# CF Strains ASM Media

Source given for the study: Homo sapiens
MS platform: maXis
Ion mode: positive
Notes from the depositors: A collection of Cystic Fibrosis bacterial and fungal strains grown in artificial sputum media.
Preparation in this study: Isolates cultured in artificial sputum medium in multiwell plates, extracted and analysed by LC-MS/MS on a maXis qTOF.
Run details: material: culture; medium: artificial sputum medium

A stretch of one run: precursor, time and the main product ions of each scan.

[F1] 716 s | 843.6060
mz INTENSITY
843.604 100
841.570 8
841.152 8
831.804 9
782.564 10
777.588 6
753.100 7
599.354 7
496.460 7
404.247 7
349.226 6
261.170 7
260.171 6
258.162 7
184.072 7
164.003 7
152.058 8
103.085 7

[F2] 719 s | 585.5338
mz INTENSITY
585.534 100
583.388 4
582.870 4
581.464 3
572.687 3
511.296 3
491.217 3
475.321 5
468.514 4
333.174 3
327.336 3
325.318 7
302.154 3
262.869 3
246.021 3
202.905 4
197.100 3
195.068 4

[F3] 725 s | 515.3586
mz INTENSITY
515.357 100
513.514 13
513.456 12
513.419 13
512.512 20
469.333 12
432.217 12
318.793 18
288.204 14
275.201 16
275.182 12
274.189 13
260.166 11
256.267 14
238.018 16
231.099 12
168.012 17
82.941 13

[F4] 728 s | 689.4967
mz INTENSITY
689.496 100
687.549 5
687.500 4
686.651 4
598.011 4
579.377 7
578.375 15
577.373 26
549.492 11
538.586 4
525.885 4
523.327 4
465.248 11
347.193 6
325.178 4
205.108 6
173.011 5
147.070 5

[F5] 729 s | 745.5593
mz INTENSITY
745.555 100
702.440 19
701.429 14
689.480 14
633.427 41
606.552 20
605.544 52
521.310 13
463.206 14
410.196 14
409.190 14
385.240 17
330.237 16
223.068 14
177.058 15
164.082 14
140.070 16
123.117 15

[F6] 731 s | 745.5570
mz INTENSITY
745.556 100
708.662 9
703.412 11
634.413 14
633.440 13
605.557 8
603.527 8
591.361 8
547.361 9
521.308 19
288.197 15
259.064 9
241.070 9
184.072 9
145.997 9
117.092 8
111.118 9
97.102 8

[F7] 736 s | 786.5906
mz INTENSITY
786.588 100
784.573 17
783.568 13
782.577 9
676.660 7
674.450 9
672.453 10
649.420 9
479.439 7
345.094 8
280.173 7
279.088 9
261.171 9
203.147 7
195.002 8
185.076 8
184.075 49
146.991 11

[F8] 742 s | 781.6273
mz INTENSITY
735.590 25
723.503 45
684.606 24
623.090 25
576.395 25
481.341 24
338.152 34
336.146 100
334.133 25
297.099 30
290.141 31
250.158 28
244.135 24
193.130 24
184.076 53
173.163 34
169.048 24
87.044 27

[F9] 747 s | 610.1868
mz INTENSITY
419.995 24
418.997 22
401.994 25
357.070 31
356.073 50
355.073 100
299.064 72
287.010 27
285.013 50
281.053 23
240.095 24
239.096 74
222.085 32
221.089 30
167.057 23
149.050 20
147.070 28
115.086 22

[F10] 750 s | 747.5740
mz INTENSITY
747.574 100
745.552 13
691.459 7
690.492 6
685.513 7
635.460 8
633.437 6
605.555 8
491.595 6
362.235 5
278.195 6
263.217 6
259.076 6
241.067 8
229.144 6
186.084 6
157.125 6
137.133 6

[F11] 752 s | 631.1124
mz INTENSITY
562.503 14
561.504 68
560.563 12
560.501 100
555.604 7
391.932 8
388.351 9
388.319 8
357.069 12
351.304 7
211.046 7
163.067 7
162.999 7
153.023 7
135.083 7
124.085 8
115.088 8
95.087 9

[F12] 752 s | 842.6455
mz INTENSITY
842.643 100
839.381 17
827.628 17
783.562 19
782.599 22
765.477 18
711.414 21
589.355 18
471.469 16
453.358 20
429.286 17
418.238 18
327.702 17
297.101 18
261.169 19
197.122 17
167.074 16
87.045 17

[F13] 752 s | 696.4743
mz INTENSITY
694.615 15
694.560 12
693.587 14
693.506 21
692.548 16
561.501 85
560.502 100
559.423 12
538.601 17
518.430 15
406.371 13
318.179 13
296.253 12
246.158 13
207.134 13
165.089 15
139.109 14
87.045 11

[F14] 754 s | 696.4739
mz INTENSITY
694.625 18
641.487 8
604.434 9
561.505 50
560.496 100
538.601 8
527.353 9
418.242 10
384.202 10
370.873 8
328.372 10
241.069 8
219.124 8
200.128 9
176.138 8
160.043 8
132.100 9
87.045 12

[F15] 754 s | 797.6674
mz INTENSITY
794.493 15
739.479 7
734.466 9
697.706 8
602.568 8
561.503 12
560.500 24
441.204 7
358.235 8
265.275 7
262.230 9
261.168 31
260.164 100
258.150 7
205.111 8
181.187 8
150.135 7
133.089 7

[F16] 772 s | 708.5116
mz INTENSITY
706.540 11
705.532 16
665.458 17
664.453 48
663.453 66
608.391 27
607.392 100
553.330 17
552.331 40
551.329 67
496.267 32
495.269 42
462.289 14
439.202 13
323.173 13
322.167 17
304.150 18
286.147 20

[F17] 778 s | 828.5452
mz INTENSITY
827.007 13
770.499 11
685.508 10
685.444 35
613.235 10
295.098 10
237.148 11
204.989 11
170.097 10
167.115 12
167.096 20
166.098 100
165.115 32
164.146 14
164.098 11
125.071 12
124.090 12
108.071 12

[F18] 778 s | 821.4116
mz INTENSITY
687.445 11
686.443 37
685.435 100
663.467 10
571.656 11
537.399 12
394.246 13
216.154 17
206.141 12
184.070 10
173.160 16
160.114 14
160.086 13
158.196 10
158.097 10
156.141 28
156.083 10
90.977 10

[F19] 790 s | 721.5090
mz INTENSITY
721.503 28
718.557 17
717.523 20
685.560 17
685.439 100
666.480 33
607.407 16
605.553 46
603.536 25
578.519 34
576.511 34
542.494 57
378.880 15
247.111 15
239.056 18
184.075 65
129.127 15
87.042 15

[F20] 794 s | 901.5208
mz INTENSITY
786.020 5
783.575 5
756.553 7
726.557 5
725.552 10
608.383 6
585.224 8
507.281 4
340.287 5
326.336 6
326.278 15
325.275 100
243.292 5
242.287 16
184.075 4
155.008 4
133.092 4
87.046 5

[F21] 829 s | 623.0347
mz INTENSITY
623.033 93
558.018 19
541.012 19
540.006 100
496.016 9
477.989 49
475.998 29
455.987 25
415.974 20
413.976 10
393.976 25
379.372 9
331.958 16
290.006 11
274.938 10
269.942 13
247.938 11
168.004 12
